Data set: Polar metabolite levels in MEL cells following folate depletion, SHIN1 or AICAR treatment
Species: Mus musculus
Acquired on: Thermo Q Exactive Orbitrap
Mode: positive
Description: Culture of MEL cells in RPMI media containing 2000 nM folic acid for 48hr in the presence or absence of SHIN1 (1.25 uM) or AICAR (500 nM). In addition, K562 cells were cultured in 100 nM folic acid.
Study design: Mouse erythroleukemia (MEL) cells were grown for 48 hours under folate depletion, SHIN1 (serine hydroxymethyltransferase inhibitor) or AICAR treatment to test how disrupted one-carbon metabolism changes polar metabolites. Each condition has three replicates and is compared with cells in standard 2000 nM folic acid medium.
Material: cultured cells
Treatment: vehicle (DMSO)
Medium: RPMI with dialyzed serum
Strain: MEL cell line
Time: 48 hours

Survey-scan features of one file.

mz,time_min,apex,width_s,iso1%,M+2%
145.061,3.90,6.6e5,13,-,-
129.066,3.90,3.4e5,20,-,-
186.040,3.90,3.0e5,10,-,-
324.110,3.90,2.1e5,13,-,-
321.056,3.92,1.5e6,13,10,-
241.082,3.92,1.0e6,17,-,-
215.067,3.92,7.9e5,27,-,-
220.045,3.92,6.9e5,23,-,-
218.080,3.92,6.2e5,16,-,-
526.142,3.92,5.3e5,13,24,-
748.615,3.92,4.5e5,36,-,-
324.093,3.92,3.1e5,17,-,-
706.538,3.92,3.0e5,34,-,-
266.104,3.92,2.9e5,16,-,-
746.571,3.92,2.6e5,41,-,-
204.051,3.92,2.5e5,13,-,-
198.088,3.92,2.4e5,23,-,-
203.067,3.94,1.1e6,19,-,-
197.056,3.94,5.5e5,20,-,-
292.103,3.94,3.4e5,30,-,-
146.981,3.94,3.3e5,20,-,-
183.077,3.94,2.7e5,22,-,-
255.038,3.94,2.6e5,9,-,-
136.077,3.94,2.4e5,9,-,-
185.056,3.97,1.4e6,19,-,-
201.051,3.97,9.8e5,23,-,-
404.147,3.97,8.6e5,11,-,-
343.114,3.97,8.0e5,24,-,-
243.079,3.97,6.7e5,14,28,-
151.080,3.97,6.4e5,22,-,-
279.159,3.97,6.0e5,20,-,-
144.982,3.97,5.7e5,29,-,-
225.087,3.97,5.4e5,34,-,-
338.125,3.97,5.3e5,20,-,-
72.044,3.97,4.2e5,7,-,-
231.061,3.97,4.1e5,27,-,-
158.009,3.97,3.9e5,20,-,-
256.093,3.97,3.9e5,21,-,-
320.060,3.97,3.6e5,11,-,-
188.019,3.97,3.3e5,19,-,-
305.098,3.97,3.2e5,17,-,-
234.134,3.97,3.1e5,22,-,-
244.043,3.97,3.0e5,23,-,-
287.146,3.97,2.7e5,21,-,-
91.717,3.97,2.5e5,7,-,-
199.181,3.97,2.3e5,24,-,-
140.046,3.97,2.2e5,7,-,-
212.056,3.97,2.2e5,14,-,-
237.049,3.97,2.2e5,14,-,-
811.670,3.97,2.1e5,20,-,-
332.096,3.97,3.1e5,19,-,-
266.025,3.97,2.7e5,27,-,-
321.082,3.99,1.7e6,54,-,-
248.077,3.99,1.5e6,23,-,-
153.066,3.99,1.4e6,19,-,-
171.040,3.99,9.1e5,33,-,-
217.074,3.99,8.7e5,13,-,-
204.087,3.99,8.3e5,23,-,-
218.066,3.99,6.3e5,96,-,-
734.569,3.99,6.0e5,59,-,-
289.103,3.99,5.6e5,28,-,-
230.066,3.99,4.9e5,27,-,-
156.066,3.99,4.9e5,20,-,-
720.590,3.99,3.8e5,86,-,-
313.103,3.99,3.7e5,17,27,-
409.127,3.99,3.5e5,17,-,-
209.103,3.99,3.1e5,27,-,-
227.067,3.99,2.7e5,33,-,-
235.093,3.99,2.7e5,21,-,-
277.119,3.99,2.4e5,17,-,-
772.585,3.99,2.2e5,10,-,-
213.087,4.01,1.7e6,26,-,-
227.103,4.01,9.0e5,26,-,-
189.087,4.01,6.2e5,29,-,-
250.075,4.01,4.7e5,13,-,-
116.034,4.01,4.7e5,13,-,-
104.107,4.01,3.4e5,24,-,-
163.080,4.01,3.3e5,37,-,-
143.062,4.01,3.0e5,13,-,-
74.060,4.01,2.7e5,16,-,-
173.056,4.01,2.6e5,22,-,-
439.120,4.01,2.3e5,17,45,-
162.040,4.04,1.2e6,20,-,-
202.035,4.04,7.0e5,30,-,-
176.056,4.04,6.7e5,27,-,-
172.061,4.04,6.2e5,53,-,-
775.640,4.04,3.7e5,91,-,-
142.050,4.04,2.9e5,22,-,-
241.155,4.04,2.7e5,20,-,-
240.143,4.04,2.4e5,16,-,-
158.045,4.04,2.3e5,24,-,-
322.085,4.04,2.2e5,23,-,-
195.077,4.04,2.1e5,17,-,-
158.191,4.06,8.8e5,24,-,-
139.087,4.06,2.6e5,24,-,-
249.108,4.09,1.0e6,29,-,-
274.104,4.09,8.7e5,16,-,-
180.075,4.09,8.2e5,17,-,-
190.071,4.09,6.9e5,93,-,-
180.073,4.09,5.5e5,13,-,-
124.087,4.09,3.5e5,51,-,-
272.076,4.09,3.1e5,30,-,-
206.103,4.09,2.8e5,11,-,-
229.082,4.11,1.5e6,29,-,-
114.092,4.11,9.6e5,21,-,-
219.114,4.11,9.5e5,19,-,-
253.111,4.11,9.4e5,19,-,-
115.050,4.11,7.8e5,13,-,-
132.077,4.11,3.4e5,10,-,-
362.038,4.11,3.0e5,20,-,-
316.067,4.11,2.6e5,19,-,-
328.124,4.11,2.5e5,21,-,-
375.104,4.11,2.4e5,20,-,-
207.088,4.11,2.4e5,14,-,-
234.061,4.13,1.3e6,43,-,-
72.044,4.13,5.6e5,10,-,-
274.090,4.13,5.2e5,14,-,-
262.202,4.13,3.0e5,9,-,-
189.124,4.13,2.3e5,23,-,-
241.075,4.13,2.1e5,6,-,-
250.092,4.16,1.6e6,32,-,-
206.083,4.16,1.4e6,26,-,-
367.152,4.16,1.3e6,19,-,-
95.024,4.16,9.3e5,13,-,-
283.064,4.16,6.7e5,29,-,-
205.087,4.16,4.3e5,24,-,-
242.114,4.16,4.1e5,37,-,-
366.156,4.16,3.5e5,16,-,-
391.175,4.16,3.2e5,26,-,-
356.082,4.16,2.5e5,15,-,-
179.094,4.16,2.3e5,9,-,-
113.035,4.18,3.5e5,13,-,-
88.039,4.18,3.3e5,39,-,-
226.119,4.21,8.9e5,23,-,-
204.051,4.21,2.5e5,17,-,-
201.040,4.21,2.5e5,16,-,-
234.134,4.21,2.3e5,6,-,-
149.064,4.21,2.3e5,7,-,-
247.045,4.21,2.2e5,14,-,-
276.072,4.21,4.4e5,35,-,-
181.071,4.23,1.9e6,16,-,-
181.084,4.23,1.3e6,30,-,-
367.140,4.23,1.2e6,14,-,-
149.045,4.23,1.2e6,14,-,-
472.110,4.23,9.0e5,13,21,-
258.109,4.23,8.9e5,17,12,-
490.121,4.23,7.3e5,10,-,-
198.098,4.23,6.5e5,16,-,-
103.039,4.23,3.0e5,16,-,-
440.158,4.23,2.9e5,6,-,-
431.094,4.23,2.9e5,11,-,-
387.150,4.23,2.9e5,12,-,-
267.034,4.23,2.8e5,11,-,-
369.121,4.23,2.3e5,13,-,-
127.039,4.23,2.2e5,11,-,-
306.030,4.23,2.1e5,13,-,-
315.071,4.23,2.1e5,23,-,-
548.201,4.25,7.5e5,10,-,-
72.045,4.25,5.7e5,17,-,-
391.102,4.25,5.5e5,11,21,-
340.135,4.25,5.2e5,15,17,-
224.094,4.25,4.6e5,14,-,-
242.066,4.25,3.3e5,20,-,-
380.049,4.25,2.7e5,13,-,-
556.186,4.25,2.5e5,9,-,-
427.137,4.25,2.5e5,10,-,-
471.113,4.26,4.0e5,13,-,-
340.105,4.28,4.1e5,16,-,-
390.118,4.28,3.6e5,13,7,-
258.080,4.28,2.5e5,17,-,-
301.075,4.30,7.9e5,15,-,-
307.027,4.30,7.1e5,14,3,-
385.150,4.30,5.9e5,10,-,-
489.125,4.30,3.8e5,10,-,-
403.152,4.30,3.4e5,13,-,-
200.056,4.30,3.2e5,13,-,-
495.076,4.30,2.9e5,9,-,-
390.105,4.30,2.6e5,10,-,-
285.045,4.30,2.5e5,15,-,-
549.204,4.30,2.4e5,7,-,-
124.051,4.30,2.2e5,11,-,-
148.982,4.30,2.1e5,30,-,-
330.082,4.31,4.3e5,46,-,-
272.124,4.31,2.7e5,50,-,-
180.095,4.32,1.8e6,11,-,-
107.061,4.32,1.2e6,17,-,-
143.076,4.32,1.1e6,10,-,-
143.075,4.32,6.3e5,10,-,-
180.152,4.32,6.0e5,13,-,-
216.099,4.32,5.6e5,34,-,-
143.035,4.32,3.3e5,9,-,-
221.085,4.32,2.6e5,16,-,-
147.077,4.32,2.6e5,17,-,-
444.143,4.32,2.5e5,13,-,-
91.717,4.32,2.4e5,34,-,-
590.174,4.32,2.3e5,10,-,-
331.131,4.35,1.8e6,11,19,-
200.120,4.35,1.7e6,27,-,-
314.092,4.35,1.1e6,17,-,-
428.121,4.35,8.8e5,18,15,-
330.135,4.35,4.3e5,11,-,-
433.077,4.35,3.3e5,13,-,-
146.165,4.35,3.1e5,50,-,-
330.147,4.35,2.4e5,14,-,-
144.079,4.37,1.5e6,18,-,-
112.040,4.37,1.3e6,18,-,-
348.093,4.37,1.0e6,47,-,-
180.023,4.37,4.4e5,14,-,-
84.045,4.37,3.2e5,43,-,-
336.110,4.37,3.1e5,17,-,-
236.113,4.37,2.6e5,26,-,-
427.125,4.37,2.4e5,14,-,-
154.045,4.37,2.2e5,16,-,-
405.132,4.40,2.6e5,13,-,-
131.053,4.40,2.1e5,7,-,-
279.059,4.40,2.6e5,23,-,-
143.076,4.42,1.3e6,11,-,-
143.090,4.42,5.0e5,6,-,-
143.127,4.42,4.1e5,16,-,-
180.152,4.42,3.8e5,9,-,-
221.059,4.42,3.5e5,14,-,-
180.074,4.42,3.1e5,10,-,-
240.143,4.42,2.7e5,23,-,-
143.088,4.44,1.2e6,6,-,-
95.061,4.44,7.9e5,6,-,-
532.188,4.44,3.2e5,12,-,-
154.061,4.44,3.1e5,11,-,-
173.056,4.44,2.3e5,9,-,-
719.578,4.47,3.2e5,54,-,-
143.037,4.47,3.1e5,10,-,-
125.035,4.47,2.6e5,17,-,-
333.141,4.47,2.6e5,11,-,-
217.118,4.47,2.4e5,27,-,-
375.090,4.49,1.3e6,18,15,-
239.064,4.49,9.8e5,16,-,-
139.051,4.49,7.0e5,27,-,-
218.080,4.49,5.3e5,16,-,-
253.082,4.49,5.0e5,26,-,-
298.056,4.49,4.9e5,24,-,-
236.077,4.49,4.7e5,28,-,-
192.070,4.49,3.4e5,17,-,-
320.060,4.49,2.8e5,13,-,-
115.087,4.49,2.7e5,7,-,-
404.148,4.49,2.4e5,14,-,-
293.098,4.49,2.1e5,23,-,-
321.056,4.49,7.3e5,15,-,-
313.053,4.49,4.6e5,13,-,-
200.075,4.51,1.5e6,17,-,-
180.096,4.51,7.2e5,13,-,-
371.138,4.51,4.3e5,16,-,-
370.075,4.51,3.2e5,20,-,-
271.043,4.51,3.0e5,23,-,-
359.038,4.51,2.9e5,13,-,-
260.161,4.51,2.9e5,33,-,-
225.087,4.51,2.5e5,10,-,-
352.017,4.51,2.3e5,4,-,-
432.093,4.51,2.3e5,26,-,-
261.060,4.51,2.2e5,4,-,-
356.119,4.54,4.8e5,52,-,-
293.135,4.54,4.0e5,26,-,-
273.061,4.54,2.2e5,18,-,-
169.061,4.56,1.5e6,16,-,-
263.084,4.56,7.6e5,14,-,-
121.040,4.56,5.6e5,16,-,-
361.075,4.56,5.0e5,48,7,-
181.061,4.56,4.1e5,18,-,-
320.189,4.56,3.5e5,27,-,-
322.094,4.56,3.5e5,23,-,-
133.077,4.56,3.2e5,11,-,-
331.173,4.56,2.8e5,10,-,-
206.078,4.56,2.7e5,9,-,-
85.076,4.56,2.7e5,10,-,-
114.055,4.56,2.7e5,59,-,-
270.060,4.56,2.5e5,17,-,-
98.071,4.56,2.2e5,6,-,-
248.077,4.59,1.1e6,27,-,-
218.139,4.59,1.0e6,18,-,-
373.105,4.59,7.3e5,17,-,-
291.071,4.59,7.1e5,17,-,-
112.087,4.59,6.1e5,20,-,-
189.051,4.59,6.0e5,11,-,-
148.043,4.59,5.8e5,13,-,-
142.111,4.59,5.4e5,16,-,-
235.093,4.59,4.7e5,33,-,-
359.089,4.59,4.1e5,14,-,-
117.082,4.59,3.2e5,27,-,-
243.079,4.59,3.1e5,21,-,-
189.124,4.59,2.8e5,30,-,-
184.108,4.59,2.8e5,56,-,-
210.134,4.59,2.4e5,10,-,-
319.077,4.59,2.3e5,24,-,-
208.082,4.61,1.0e6,48,-,-
114.066,4.61,8.7e5,14,-,-
300.069,4.61,7.1e5,21,-,-
446.091,4.61,5.2e5,20,-,-
511.029,4.61,4.6e5,21,-,-
212.056,4.61,4.3e5,18,-,-
349.001,4.61,4.0e5,37,-,-
160.598,4.61,2.8e5,14,-,-
175.072,4.61,2.5e5,24,-,-
445.127,4.61,2.3e5,16,-,-
191.103,4.61,2.1e5,6,-,-
186.076,4.63,1.2e6,18,-,-
128.034,4.63,7.4e5,20,-,-
153.066,4.63,4.2e5,23,-,-
371.059,4.63,3.1e5,22,-,-
308.079,4.63,2.9e5,16,-,-
117.063,4.63,2.5e5,87,-,-
335.107,4.64,3.9e5,20,-,-
403.116,4.64,2.3e5,11,-,-
447.106,4.66,1.9e6,13,17,6
185.056,4.66,1.2e6,30,-,-
134.027,4.66,1.1e6,20,-,-
306.082,4.66,9.3e5,20,-,-
273.072,4.66,8.1e5,15,14,3
409.017,4.66,5.0e5,14,8,-
446.109,4.66,5.0e5,13,-,-
240.084,4.66,4.0e5,9,-,-
411.114,4.66,3.8e5,20,-,-
406.098,4.66,3.7e5,26,-,-
329.098,4.66,3.2e5,44,-,-
294.082,4.66,2.8e5,31,-,-
271.056,4.66,2.5e5,17,-,-
512.107,4.66,2.3e5,16,-,-
424.990,4.66,2.2e5,10,-,-
410.094,4.66,2.2e5,11,-,-
201.040,4.68,6.4e5,17,-,-
424.109,4.68,5.6e5,26,-,-
640.116,4.68,5.5e5,13,-,-
632.149,4.68,3.7e5,13,-,-
189.059,4.68,3.4e5,17,-,-
593.176,4.68,3.2e5,9,-,-
241.069,4.68,2.7e5,16,-,-
213.051,4.68,2.3e5,13,-,-
387.034,4.70,1.9e6,14,15,-
491.025,4.70,1.4e6,16,22,-
370.098,4.70,1.4e6,24,-,-
600.123,4.70,1.1e6,17,25,-
366.103,4.70,1.0e6,17,-,-
396.095,4.70,8.7e5,15,16,-
290.059,4.70,8.2e5,17,-,-
409.114,4.70,7.8e5,20,-,-
349.077,4.70,7.4e5,17,-,-
331.066,4.70,6.9e5,21,-,-
343.049,4.70,6.7e5,28,-,-
386.038,4.70,4.7e5,12,-,-
490.028,4.70,3.5e5,14,-,-
161.045,4.70,3.2e5,17,-,-
131.082,4.70,3.2e5,14,-,-
262.999,4.70,2.6e5,16,-,-
318.049,4.70,2.6e5,11,-,-
403.008,4.70,2.5e5,14,-,-
299.124,4.70,2.4e5,26,-,-
326.108,4.70,2.2e5,21,-,-
474.055,4.71,1.2e6,17,-,-
336.093,4.71,7.8e5,27,-,-
441.136,4.71,5.2e5,17,-,-
450.142,4.71,3.9e5,14,-,-
115.039,4.73,1.2e6,18,-,-
171.029,4.73,7.7e5,17,-,-
311.038,4.73,6.1e5,14,-,-
317.098,4.73,5.5e5,24,-,-
177.040,4.73,4.4e5,21,-,-
498.127,4.73,3.7e5,18,-,-
237.087,4.73,3.3e5,17,-,-
599.126,4.73,3.3e5,13,-,-
143.034,4.73,2.9e5,23,-,-
223.045,4.73,2.8e5,10,-,-
193.084,4.75,5.8e5,16,-,-
242.100,4.75,3.1e5,24,-,-
436.109,4.75,2.9e5,16,-,-
286.104,4.75,2.2e5,39,-,-
86.060,4.75,2.2e5,13,-,-
468.116,4.77,1.7e6,3,-,-
359.059,4.77,1.3e6,41,-,-
215.139,4.77,1.2e6,24,-,-
294.063,4.77,8.8e5,3,-,-
157.097,4.77,5.8e5,4,-,-
296.098,4.77,5.5e5,47,-,-
323.082,4.77,5.1e5,13,8,-
162.998,4.77,5.0e5,50,-,-
343.095,4.77,5.0e5,3,-,-
266.068,4.77,4.9e5,19,-,-
454.100,4.77,4.4e5,3,-,-
438.106,4.77,4.3e5,3,-,-
398.039,4.77,4.3e5,4,-,-
151.060,4.77,4.1e5,23,-,-
467.120,4.77,4.0e5,4,-,-
426.104,4.77,3.9e5,4,-,-
292.103,4.77,3.4e5,28,-,-
397.118,4.77,3.4e5,25,-,-
302.087,4.77,3.3e5,31,-,-
339.060,4.77,3.3e5,5,-,-
178.071,4.77,3.1e5,43,-,-
285.072,4.77,3.1e5,27,-,-
146.118,4.77,3.0e5,28,-,-
398.110,4.77,3.0e5,21,-,-
366.122,4.77,2.6e5,6,-,-
484.111,4.77,2.5e5,9,-,-
246.098,4.77,2.4e5,44,-,-
